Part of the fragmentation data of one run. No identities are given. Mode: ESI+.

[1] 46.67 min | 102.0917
Peak m/z | 56.9655 | 58.0656 | 61.0078 | 70.0131 | 79.0183 | 88.0235 | 102.0917
Rel. Int. | 1000 | 34 | 48 | 362 | 442 | 89 | 99

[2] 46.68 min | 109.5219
Peak m/z | 68.9937 | 69.0453 | 72.9376 | 77.9992 | 86.0069 | 87.0044 | 90.9481 | 96.0095
Rel. Int. | 24 | 22 | 46 | 538 | 23 | 1000 | 32 | 40

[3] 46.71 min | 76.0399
Peak m/z | 58.0294 | 58.0658 | 59.0372 | 70.0374 | 76.0398
Rel. Int. | 158 | 1000 | 573 | 45 | 873

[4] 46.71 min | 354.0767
Peak m/z | 56.9653 | 62.9824 | 64.9781 | 72.0814 | 81.0705 | 104.0085 | 104.9925 | 132.9871 | 144.0393 | 146.0186 | 172.0341 | 206.0396 | 216.0242 | 226.0683 | 244.0786 | 336.0651 | 354.0761
Rel. Int. | 23 | 148 | 24 | 96 | 22 | 109 | 256 | 854 | 22 | 105 | 64 | 21 | 118 | 91 | 370 | 262 | 1000

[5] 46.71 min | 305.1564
Peak m/z | 56.9654 | 62.9823 | 64.9779 | 90.9767 | 91.0542 | 113.0592 | 114.0629 | 120.1239 | 164.9206 | 168.9355 | 216.1300 | 305.1555
Rel. Int. | 20 | 19 | 96 | 52 | 33 | 80 | 82 | 14 | 21 | 17 | 16 | 1000

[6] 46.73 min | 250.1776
Peak m/z | 56.9654 | 64.9779 | 134.0323 | 136.0617 | 186.0089 | 191.0695 | 203.9385 | 209.0264 | 227.0965 | 232.0826 | 250.1804
Rel. Int. | 151 | 50 | 729 | 226 | 45 | 43 | 46 | 53 | 40 | 300 | 1000

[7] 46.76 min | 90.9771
Peak m/z | 65.0391 | 71.0373 | 73.0846
Rel. Int. | 86 | 108 | 1000

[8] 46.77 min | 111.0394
Peak m/z | 56.9654 | 60.0449 | 77.9992 | 78.9993 | 79.0183 | 83.0608 | 87.0043 | 88.0046 | 97.0098
Rel. Int. | 41 | 23 | 21 | 150 | 30 | 33 | 46 | 1000 | 221

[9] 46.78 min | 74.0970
Peak m/z | 56.0502 | 57.0342 | 57.0454 | 74.0969
Rel. Int. | 467 | 188 | 34 | 1000

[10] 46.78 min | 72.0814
Peak m/z | 53.0392 | 55.0186 | 55.0549 | 56.0502 | 57.0580 | 70.0656 | 72.0813
Rel. Int. | 17 | 14 | 390 | 24 | 121 | 16 | 1000

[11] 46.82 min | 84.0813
Peak m/z | 55.0549 | 56.0501 | 67.0548 | 82.0654 | 84.0811
Rel. Int. | 18 | 210 | 18 | 5 | 1000

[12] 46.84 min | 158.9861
Peak m/z | 56.9654 | 58.9611 | 72.0812 | 76.9334 | 90.9769 | 94.9438 | 97.9916 | 100.0760 | 106.0415 | 115.0470 | 116.0020 | 117.9596 | 117.9977 | 134.0126 | 135.9700 | 136.0077 | 139.0174 | 158.9859
Rel. Int. | 63 | 208 | 66 | 555 | 239 | 122 | 265 | 35 | 33 | 53 | 182 | 1000 | 43 | 38 | 111 | 61 | 50 | 89

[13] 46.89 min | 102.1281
Peak m/z | 56.9654 | 58.0657 | 60.0815 | 61.0079 | 70.0130 | 72.0813 | 74.0970 | 79.0183 | 84.0812 | 88.0233 | 102.1278
Rel. Int. | 1000 | 21 | 37 | 85 | 471 | 35 | 42 | 397 | 46 | 88 | 237

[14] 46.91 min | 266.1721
Peak m/z | 56.9653 | 64.9778 | 77.9250 | 95.0856 | 134.0327 | 157.8258 | 225.0419 | 243.0522 | 243.0917 | 266.1721
Rel. Int. | 29 | 33 | 25 | 33 | 102 | 25 | 33 | 39 | 30 | 1000

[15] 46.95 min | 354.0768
Peak m/z | 62.9823 | 64.9778 | 72.0813 | 81.0702 | 104.0082 | 104.9923 | 132.9871 | 144.0392 | 146.0182 | 172.0338 | 188.0305 | 216.0241 | 226.0680 | 244.0783 | 336.0651 | 354.0764
Rel. Int. | 124 | 17 | 105 | 17 | 92 | 256 | 815 | 33 | 103 | 62 | 19 | 99 | 113 | 369 | 211 | 1000

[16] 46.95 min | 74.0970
Peak m/z | 56.0501 | 57.0341 | 57.0454 | 74.0969
Rel. Int. | 443 | 183 | 34 | 1000

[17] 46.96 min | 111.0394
Peak m/z | 56.9654 | 60.0449 | 77.9991 | 78.9993 | 79.0183 | 83.0608 | 87.0045 | 88.0046 | 97.0098
Rel. Int. | 45 | 23 | 29 | 174 | 27 | 23 | 46 | 1000 | 212

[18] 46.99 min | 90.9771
Peak m/z | 54.0525 | 65.0390 | 65.9563 | 71.0690 | 73.0846
Rel. Int. | 48 | 103 | 52 | 91 | 1000

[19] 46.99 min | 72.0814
Peak m/z | 53.0392 | 55.0185 | 55.0549 | 56.0501 | 57.0580 | 70.0656 | 72.0813
Rel. Int. | 17 | 14 | 379 | 21 | 103 | 16 | 1000

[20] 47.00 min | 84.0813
Peak m/z | 55.0549 | 56.0501 | 57.0535 | 67.0547 | 84.0811
Rel. Int. | 14 | 201 | 5 | 14 | 1000

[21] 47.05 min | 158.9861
Peak m/z | 56.9655 | 58.9611 | 72.0813 | 76.9334 | 90.9770 | 94.9438 | 97.9915 | 106.0415 | 115.0468 | 116.0019 | 117.9595 | 117.9974 | 118.9675 | 134.0122 | 135.9701 | 136.0082 | 139.0177 | 158.9860
Rel. Int. | 62 | 167 | 70 | 538 | 219 | 132 | 243 | 33 | 56 | 198 | 1000 | 48 | 33 | 63 | 124 | 51 | 43 | 133

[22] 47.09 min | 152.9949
Peak m/z | 56.9654 | 67.0547 | 69.0703 | 70.0657 | 70.9423 | 79.0548 | 83.0495 | 88.9527 | 89.0023 | 93.0701 | 97.0649 | 98.0073 | 110.0353 | 111.9684 | 112.0180 | 112.0869 | 129.9788 | 152.9946
Rel. Int. | 90 | 43 | 32 | 39 | 764 | 46 | 168 | 183 | 111 | 47 | 33 | 34 | 45 | 1000 | 51 | 40 | 148 | 124

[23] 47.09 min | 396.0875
Peak m/z | 62.9824 | 104.0086 | 104.9925 | 132.9870 | 144.0398 | 154.9689 | 172.0343 | 196.0326 | 198.0493 | 216.0240 | 286.0882 | 290.0612 | 336.0656 | 396.0870
Rel. Int. | 166 | 132 | 411 | 112 | 105 | 32 | 98 | 23 | 23 | 375 | 31 | 24 | 1000 | 546

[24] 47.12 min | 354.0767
Peak m/z | 62.9823 | 72.0812 | 88.9978 | 104.0084 | 104.9924 | 132.9871 | 144.0395 | 146.0182 | 172.0344 | 206.0401 | 216.0240 | 226.0692 | 231.1436 | 244.0787 | 336.0643 | 354.0763
Rel. Int. | 126 | 65 | 27 | 64 | 196 | 827 | 17 | 115 | 56 | 30 | 119 | 63 | 19 | 351 | 189 | 1000

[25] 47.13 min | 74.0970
Peak m/z | 56.0501 | 57.0341 | 57.0454 | 70.0656 | 74.0969
Rel. Int. | 451 | 182 | 36 | 10 | 1000

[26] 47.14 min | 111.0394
Peak m/z | 56.9654 | 60.0449 | 77.9994 | 78.9993 | 79.0182 | 83.0608 | 87.0044 | 88.0045 | 97.0098 | 99.0138
Rel. Int. | 45 | 21 | 35 | 152 | 25 | 24 | 70 | 1000 | 221 | 22

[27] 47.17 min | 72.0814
Peak m/z | 53.0392 | 55.0186 | 55.0549 | 56.0502 | 57.0580 | 70.0657 | 72.0813
Rel. Int. | 15 | 11 | 351 | 22 | 109 | 16 | 1000

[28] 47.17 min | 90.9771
Peak m/z | 65.0391 | 73.0846
Rel. Int. | 199 | 1000

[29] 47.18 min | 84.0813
Peak m/z | 55.0549 | 56.0502 | 67.0547 | 82.0655 | 84.0811
Rel. Int. | 17 | 211 | 16 | 7 | 1000

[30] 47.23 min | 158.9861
Peak m/z | 56.9654 | 58.9611 | 70.0655 | 72.0813 | 76.9334 | 90.9769 | 94.9438 | 97.9915 | 115.0468 | 116.0019 | 117.9595 | 117.9972 | 118.9672 | 134.0122 | 135.9701 | 136.0081 | 139.0180 | 158.9855
Rel. Int. | 62 | 183 | 31 | 88 | 512 | 269 | 122 | 260 | 57 | 177 | 1000 | 54 | 38 | 72 | 114 | 58 | 52 | 106

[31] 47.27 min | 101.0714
Peak m/z | 55.0549 | 56.0501 | 59.0610 | 60.0450 | 101.0715
Rel. Int. | 76 | 40 | 1000 | 101 | 80

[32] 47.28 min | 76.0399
Peak m/z | 58.0294 | 58.0658 | 59.0372 | 76.0398
Rel. Int. | 134 | 1000 | 555 | 845

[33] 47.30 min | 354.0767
Peak m/z | 62.9824 | 64.9779 | 69.8906 | 72.0812 | 88.9978 | 104.0083 | 104.9925 | 132.9870 | 144.0393 | 146.0181 | 172.0340 | 216.0245 | 226.0681 | 244.0785 | 336.0653 | 354.0762
Rel. Int. | 178 | 26 | 107 | 88 | 19 | 80 | 212 | 917 | 54 | 109 | 34 | 133 | 68 | 385 | 250 | 1000

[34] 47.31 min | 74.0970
Peak m/z | 56.0502 | 57.0342 | 57.0454 | 70.0656 | 74.0969
Rel. Int. | 451 | 180 | 26 | 9 | 1000

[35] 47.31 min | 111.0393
Peak m/z | 56.9653 | 77.9993 | 78.9994 | 83.0607 | 87.0042 | 88.0045 | 97.0098
Rel. Int. | 39 | 29 | 111 | 31 | 46 | 1000 | 229

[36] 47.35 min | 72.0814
Peak m/z | 53.0393 | 55.0185 | 55.0549 | 56.0501 | 57.0579 | 70.0656 | 72.0813
Rel. Int. | 14 | 14 | 354 | 23 | 106 | 16 | 1000

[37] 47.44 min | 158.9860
Peak m/z | 56.9655 | 58.9611 | 72.0813 | 76.9334 | 90.9770 | 94.9437 | 97.9916 | 100.0759 | 115.0467 | 116.0019 | 117.9595 | 117.9974 | 118.9671 | 134.0121 | 135.9699 | 136.0078 | 139.0175 | 158.9860
Rel. Int. | 69 | 237 | 85 | 573 | 252 | 153 | 262 | 42 | 65 | 204 | 1000 | 53 | 39 | 55 | 155 | 75 | 49 | 119

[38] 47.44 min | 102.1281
Peak m/z | 56.9654 | 58.0657 | 60.0814 | 61.0079 | 70.0131 | 74.0969 | 79.0183 | 88.0233 | 102.1279
Rel. Int. | 1000 | 41 | 45 | 72 | 382 | 48 | 490 | 92 | 232

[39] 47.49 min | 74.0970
Peak m/z | 56.0502 | 57.0341 | 57.0454 | 70.0657 | 74.0969
Rel. Int. | 454 | 197 | 34 | 11 | 1000

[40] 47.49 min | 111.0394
Peak m/z | 56.9654 | 60.0450 | 77.9993 | 78.9993 | 79.0181 | 83.0608 | 87.0044 | 88.0046 | 97.0098
Rel. Int. | 36 | 23 | 22 | 156 | 35 | 22 | 46 | 1000 | 195

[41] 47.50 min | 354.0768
Peak m/z | 62.9823 | 64.9778 | 72.0812 | 88.9978 | 104.0086 | 104.9925 | 132.9871 | 143.0320 | 144.0397 | 146.0190 | 172.0344 | 216.0235 | 226.0683 | 244.0784 | 336.0653 | 354.0765
Rel. Int. | 132 | 21 | 92 | 20 | 90 | 230 | 908 | 19 | 33 | 104 | 62 | 120 | 85 | 365 | 267 | 1000

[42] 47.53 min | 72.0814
Peak m/z | 53.0392 | 55.0185 | 55.0549 | 56.0501 | 57.0579 | 70.0656 | 72.0813
Rel. Int. | 18 | 18 | 386 | 22 | 120 | 17 | 1000

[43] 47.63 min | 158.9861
Peak m/z | 56.9655 | 58.9611 | 69.9066 | 72.0813 | 76.9334 | 90.9769 | 94.9438 | 97.9916 | 100.0760 | 115.0468 | 116.0020 | 117.9595 | 117.9976 | 118.9673 | 134.0123 | 135.9702 | 136.0080 | 158.9858
Rel. Int. | 51 | 186 | 54 | 83 | 510 | 281 | 144 | 259 | 43 | 80 | 214 | 1000 | 52 | 39 | 67 | 106 | 66 | 116

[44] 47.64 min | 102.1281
Peak m/z | 56.9654 | 58.0657 | 60.0449 | 61.0080 | 70.0131 | 74.0967 | 79.0183 | 88.0235 | 102.1279
Rel. Int. | 1000 | 39 | 36 | 74 | 379 | 39 | 546 | 73 | 229

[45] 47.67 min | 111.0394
Peak m/z | 56.9654 | 60.0449 | 77.9992 | 78.9993 | 79.0182 | 83.0607 | 87.0045 | 88.0046 | 97.0098
Rel. Int. | 47 | 28 | 25 | 138 | 29 | 21 | 54 | 1000 | 227

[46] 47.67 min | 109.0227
Peak m/z | 56.9654 | 65.9929 | 67.0548 | 70.9422 | 74.9980 | 77.0015 | 81.0702 | 82.0656 | 86.0067 | 87.0043 | 88.9525 | 89.0084 | 92.0498 | 95.0120 | 98.0136 | 109.0224
Rel. Int. | 26 | 35 | 68 | 46 | 45 | 551 | 33 | 102 | 1000 | 25 | 40 | 53 | 33 | 29 | 71 | 74

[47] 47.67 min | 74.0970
Peak m/z | 56.0501 | 57.0341 | 57.0454 | 74.0969
Rel. Int. | 451 | 176 | 37 | 1000

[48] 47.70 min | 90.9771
Peak m/z | 65.0391 | 65.9543 | 71.0690 | 73.0846
Rel. Int. | 169 | 39 | 70 | 1000

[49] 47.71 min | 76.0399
Peak m/z | 58.0294 | 58.0658 | 59.0372 | 76.0398
Rel. Int. | 122 | 1000 | 729 | 899

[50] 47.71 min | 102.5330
Peak m/z | 56.9654 | 58.0657 | 60.0815 | 61.0078 | 69.9818 | 70.0131 | 74.0605 | 74.0969 | 79.0183 | 88.0234
Rel. Int. | 1000 | 25 | 28 | 36 | 137 | 305 | 26 | 25 | 385 | 74

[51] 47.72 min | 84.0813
Peak m/z | 55.0550 | 56.0501 | 67.0548 | 82.0655 | 84.0811
Rel. Int. | 19 | 208 | 16 | 6 | 1000

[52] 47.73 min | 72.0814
Peak m/z | 53.0392 | 55.0186 | 55.0549 | 56.0502 | 57.0580 | 70.0656 | 72.0813
Rel. Int. | 13 | 15 | 377 | 23 | 107 | 19 | 1000

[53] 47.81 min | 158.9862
Peak m/z | 56.9655 | 58.9611 | 59.9308 | 72.0813 | 76.9334 | 90.9769 | 94.9438 | 97.9915 | 106.0416 | 115.0466 | 116.0019 | 117.9595 | 117.9973 | 134.0127 | 135.9698 | 136.0081 | 139.0177 | 158.9856
Rel. Int. | 55 | 222 | 38 | 71 | 553 | 257 | 132 | 268 | 41 | 42 | 189 | 1000 | 49 | 59 | 138 | 63 | 64 | 129

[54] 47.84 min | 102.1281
Peak m/z | 56.9655 | 60.0450 | 61.0079 | 70.0131 | 74.0969 | 79.0183 | 88.0233 | 102.1279
Rel. Int. | 1000 | 29 | 89 | 369 | 35 | 409 | 59 | 198

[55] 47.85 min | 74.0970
Peak m/z | 56.0502 | 57.0342 | 57.0454 | 70.0656 | 74.0969
Rel. Int. | 448 | 181 | 37 | 11 | 1000

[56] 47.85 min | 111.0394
Peak m/z | 56.9654 | 77.9993 | 78.9994 | 79.0184 | 83.0608 | 87.0044 | 88.0046 | 97.0097
Rel. Int. | 41 | 25 | 158 | 30 | 25 | 50 | 1000 | 193

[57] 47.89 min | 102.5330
Peak m/z | 56.9654 | 58.0656 | 59.0610 | 60.0449 | 70.0131 | 72.0814 | 74.0970 | 79.0183 | 88.0234
Rel. Int. | 1000 | 37 | 76 | 32 | 346 | 22 | 26 | 385 | 35

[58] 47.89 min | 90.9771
Peak m/z | 65.0390 | 71.0689 | 73.0845
Rel. Int. | 144 | 38 | 1000

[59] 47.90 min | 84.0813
Peak m/z | 55.0549 | 56.0501 | 67.0547 | 82.0656 | 84.0811
Rel. Int. | 21 | 214 | 18 | 5 | 1000

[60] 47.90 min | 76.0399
Peak m/z | 58.0294 | 58.0658 | 59.0372 | 76.0397
Rel. Int. | 133 | 1000 | 653 | 813

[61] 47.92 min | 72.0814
Peak m/z | 53.0393 | 55.0185 | 55.0549 | 56.0501 | 57.0579 | 70.0657 | 72.0813
Rel. Int. | 17 | 13 | 348 | 28 | 105 | 14 | 1000

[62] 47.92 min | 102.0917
Peak m/z | 56.9654 | 60.0813 | 61.0078 | 70.0131 | 79.0183 | 84.0813 | 88.0233 | 102.0914
Rel. Int. | 1000 | 44 | 76 | 474 | 477 | 36 | 78 | 73

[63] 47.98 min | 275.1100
Peak m/z | 56.9654 | 60.0449 | 62.9822 | 97.0647 | 218.8863 | 275.1093
Rel. Int. | 38 | 32 | 33 | 40 | 36 | 1000

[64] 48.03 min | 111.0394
Peak m/z | 56.9655 | 60.0449 | 77.9993 | 78.9993 | 79.0183 | 83.0608 | 87.0044 | 88.0046 | 97.0098
Rel. Int. | 51 | 20 | 32 | 155 | 29 | 30 | 53 | 1000 | 209

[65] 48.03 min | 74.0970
Peak m/z | 56.0502 | 57.0342 | 57.0454 | 70.0656 | 74.0969
Rel. Int. | 451 | 182 | 34 | 9 | 1000

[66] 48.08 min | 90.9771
Peak m/z | 56.0729 | 56.9654 | 61.0816 | 65.0393 | 71.0688 | 73.0781 | 73.0846 | 81.0006
Rel. Int. | 42 | 48 | 41 | 74 | 70 | 143 | 1000 | 39

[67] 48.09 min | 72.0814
Peak m/z | 53.0393 | 55.0185 | 55.0549 | 56.0502 | 57.0580 | 70.0657 | 72.0813
Rel. Int. | 16 | 13 | 375 | 25 | 110 | 16 | 1000

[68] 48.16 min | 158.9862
Peak m/z | 56.9654 | 58.9611 | 72.0812 | 76.9334 | 90.9770 | 94.9437 | 97.9915 | 100.0760 | 115.0471 | 116.0019 | 117.9595 | 117.9974 | 118.9674 | 134.0125 | 135.9700 | 136.0081 | 139.0175 | 158.9858
Rel. Int. | 74 | 187 | 87 | 499 | 229 | 111 | 252 | 34 | 55 | 181 | 1000 | 58 | 35 | 80 | 120 | 70 | 35 | 132

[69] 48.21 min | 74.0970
Peak m/z | 56.0502 | 57.0342 | 57.0453 | 70.0656 | 74.0969
Rel. Int. | 474 | 192 | 38 | 13 | 1000

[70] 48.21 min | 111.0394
Peak m/z | 56.9655 | 60.0449 | 77.9991 | 78.9993 | 79.0184 | 83.0609 | 87.0044 | 88.0045 | 97.0097 | 99.0137 | 100.0140
Rel. Int. | 46 | 30 | 34 | 128 | 23 | 26 | 75 | 1000 | 211 | 21 | 20

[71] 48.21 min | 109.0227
Peak m/z | 56.9654 | 65.9928 | 67.0548 | 70.9423 | 71.9407 | 74.9979 | 77.0015 | 81.0703 | 82.0655 | 86.0067 | 88.9527 | 89.0083 | 92.0497 | 95.0120 | 98.0135 | 109.0225
Rel. Int. | 20 | 32 | 55 | 29 | 21 | 26 | 472 | 26 | 86 | 1000 | 28 | 43 | 21 | 42 | 73 | 71

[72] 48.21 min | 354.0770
Peak m/z | 62.9823 | 64.9779 | 72.0811 | 104.0084 | 104.9925 | 132.9870 | 143.0316 | 146.0188 | 172.0343 | 188.0285 | 216.0237 | 226.0681 | 231.1435 | 244.0785 | 336.0655 | 354.0761
Rel. Int. | 146 | 21 | 82 | 72 | 213 | 832 | 22 | 147 | 60 | 17 | 145 | 80 | 21 | 323 | 255 | 1000

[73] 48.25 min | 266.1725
Peak m/z | 56.9654 | 64.9780 | 75.9931 | 126.8362 | 134.0323 | 155.9747 | 166.1931 | 178.1177 | 229.2541 | 243.0893 | 266.1716
Rel. Int. | 93 | 26 | 29 | 24 | 54 | 27 | 24 | 24 | 27 | 33 | 1000

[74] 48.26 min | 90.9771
Peak m/z | 65.0390 | 70.0351 | 71.0689 | 73.0846 | 76.1048
Rel. Int. | 152 | 36 | 65 | 1000 | 38

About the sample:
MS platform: Q Exactive Plus
Method: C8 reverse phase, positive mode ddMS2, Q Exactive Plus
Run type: blank
Project: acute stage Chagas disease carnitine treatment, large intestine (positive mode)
